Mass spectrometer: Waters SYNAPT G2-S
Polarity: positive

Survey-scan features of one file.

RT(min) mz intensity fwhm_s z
0.38 296.8724 1.2e2 20 -
0.43 251.8991 6.5e2 16 -
0.43 193.9303 3.6e2 20 -
0.43 165.9370 1.0e2 20 -
0.51 308.8634 2.8e2 15 -
0.71 177.0615 8.9e2 17 -
0.77 227.9469 4.3e2 28 -
0.98 148.9328 1.1e3 20 -
0.98 205.9872 1.1e3 20 -
0.98 177.9927 1.0e3 15 -
0.98 133.9663 9.8e2 23 -
0.98 115.9563 9.2e2 20 -
0.98 349.8986 8.2e2 20 -
0.98 189.0069 6.9e2 20 -
0.98 187.1268 6.5e2 56 -
0.98 173.0124 6.4e2 23 -
0.98 294.1552 6.1e2 15 -
0.98 161.9618 6.0e2 32 -
0.98 132.1019 5.3e2 25 -
0.98 351.8962 5.0e2 20 -
0.98 254.9949 4.6e2 25 -
0.98 143.0320 4.2e2 20 -
0.98 201.0070 3.7e2 20 -
1.04 157.0841 1.6e3 16 -
1.04 197.1286 1.6e3 12 -
1.04 154.9663 1.5e3 16 -
1.04 113.9401 1.4e3 16 -
1.04 114.0912 1.3e3 16 -
1.04 158.9969 1.2e3 16 -
1.04 197.9607 1.1e3 20 -
1.04 267.1335 1.1e3 25 -
1.04 279.0938 1.0e3 49 -
1.04 276.1447 1.0e3 12 -
1.04 110.9755 9.9e2 32 -
1.04 117.0579 9.3e2 23 -
1.04 173.9605 9.0e2 23 -
1.04 142.0653 8.4e2 16 -
1.04 265.0223 7.9e2 20 -
1.04 157.9662 7.4e2 28 -
1.04 115.0540 7.0e2 15 -
